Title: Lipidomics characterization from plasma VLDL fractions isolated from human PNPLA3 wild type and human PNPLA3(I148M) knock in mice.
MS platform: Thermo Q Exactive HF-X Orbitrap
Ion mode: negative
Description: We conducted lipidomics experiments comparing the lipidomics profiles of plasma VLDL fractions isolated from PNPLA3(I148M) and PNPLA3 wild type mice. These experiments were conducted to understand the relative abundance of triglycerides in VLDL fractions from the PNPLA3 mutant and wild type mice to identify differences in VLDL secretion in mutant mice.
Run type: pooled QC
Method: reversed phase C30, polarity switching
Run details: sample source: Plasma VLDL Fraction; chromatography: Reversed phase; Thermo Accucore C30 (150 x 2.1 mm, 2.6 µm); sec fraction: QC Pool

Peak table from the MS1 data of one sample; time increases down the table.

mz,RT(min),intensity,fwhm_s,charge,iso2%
229.9208,25.52,3.8e5,2,-,-
299.9192,25.52,3.7e5,2,-,-
232.9312,25.52,3.7e5,4,-,-
229.9156,25.52,3.0e5,2,-,-
285.8533,25.52,3.0e5,2,-,-
247.9837,25.52,2.9e5,2,-,-
390.8708,25.52,2.9e5,3,1,-
248.9447,25.52,2.8e5,5,-,-
317.9656,25.52,2.7e5,2,-,-
248.9494,25.52,2.6e5,3,-,-
273.0340,25.52,2.6e5,2,-,-
307.8566,25.52,2.4e5,2,-,-
241.9465,25.52,2.3e5,2,-,-
219.8627,25.52,2.1e5,2,-,-
229.9375,25.52,2.1e5,2,-,-
209.9265,25.52,1.9e5,2,-,-
264.0946,25.52,1.3e5,2,-,-
262.9896,25.52,1.2e5,3,-,-
371.9013,25.52,1.1e5,2,-,-
248.9045,25.56,2.9e5,2,-,-
248.8971,25.56,2.4e5,4,-,-
249.0418,25.57,2.5e5,3,-,-
248.7298,25.57,1.1e5,2,-,-
239.9496,25.63,1.8e5,1,-,-
217.8652,25.63,1.4e5,2,-,-
249.0017,25.63,1.1e5,4,-,-
227.8942,25.64,1.4e5,2,-,-
210.8838,25.64,1.1e5,2,-,-
320.8867,25.64,1.0e5,2,-,-
288.1401,25.65,2.5e5,7,1,-
246.0929,25.65,1.2e5,5,-,-
390.8709,25.66,3.0e5,1,-,-
229.9372,25.66,1.6e5,1,-,-
249.0427,25.68,2.9e5,6,-,-
212.8817,25.68,1.0e5,3,-,-
207.9309,25.69,3.9e5,3,-,-
390.8708,25.69,2.6e5,3,1,-
215.8682,25.69,2.3e5,3,-,-
227.8942,25.69,1.9e5,3,-,-
482.7901,25.69,1.6e5,1,-,-
303.9139,25.69,1.5e5,2,-,-
352.8543,25.69,1.3e5,3,-,-
307.8564,25.69,1.3e5,4,-,-
209.9265,25.69,1.1e5,3,-,-
320.8868,25.69,1.9e5,3,-,-
258.9163,25.69,1.9e5,3,-,-
239.9496,25.69,1.6e5,3,-,-
217.8653,25.69,1.5e5,3,-,-
210.8839,25.69,1.2e5,3,-,-
317.9656,25.69,1.2e5,2,-,-
285.9091,25.69,1.0e5,13,-,-
247.9834,25.69,1.0e5,4,-,-
348.8594,25.70,1.3e5,3,-,-
248.8991,25.71,3.0e5,3,-,-
334.8639,25.71,1.1e5,3,-,-
242.9436,25.72,3.4e5,42,-,-
248.7299,25.75,1.2e5,2,-,-
482.7895,25.76,2.7e5,2,-,-
338.8593,25.76,2.4e5,2,-,-
232.9312,25.76,2.2e5,2,-,-
349.8669,25.76,2.2e5,1,-,-
258.9163,25.76,1.8e5,1,-,-
377.8621,25.76,1.5e5,1,-,-
303.9139,25.76,1.5e5,2,-,-
307.8564,25.76,1.4e5,2,-,-
227.8942,25.76,1.4e5,1,-,-
209.9265,25.76,9.7e4,2,-,-
249.0504,25.78,1.5e5,6,-,-
248.9386,25.78,1.0e5,6,-,-
356.9011,25.79,2.7e5,3,-,-
248.8970,25.79,1.7e5,3,-,-
258.9164,25.79,1.3e5,2,-,-
210.8838,25.79,1.3e5,5,-,-
338.8596,25.79,1.1e5,1,-,-
248.9055,25.80,1.7e5,2,-,-
348.8698,25.81,3.7e5,3,1,21
217.8652,25.81,1.2e5,3,-,-
358.8992,25.81,1.1e5,5,-,-
312.9112,25.81,9.8e4,3,-,-
304.9143,25.82,4.1e5,27,-,-
249.0061,25.83,1.1e5,31,-,-
249.0421,25.84,2.4e5,4,-,-
248.9011,25.85,3.4e5,17,-,-
203.0600,25.85,1.1e5,31,-,-
248.9536,25.86,1.4e5,2,-,-
248.7306,25.86,1.0e5,1,-,-
248.9054,25.88,1.4e5,2,-,-
372.9017,25.89,1.5e5,27,-,-
310.9311,25.89,1.2e5,66,-,-
249.0494,25.92,2.0e5,2,-,-
248.8971,25.93,2.1e5,5,-,-
440.8895,25.93,9.1e4,19,-,-
248.9405,25.94,1.1e5,6,-,-
229.9374,25.96,9.2e4,2,-,-
249.0406,25.97,9.2e4,2,-,-
320.8867,25.97,1.9e5,1,-,-
232.9312,25.97,1.6e5,2,-,-
258.9164,25.97,1.5e5,2,-,-
338.8594,25.97,1.2e5,2,-,-
390.8709,25.97,1.1e5,1,-,-
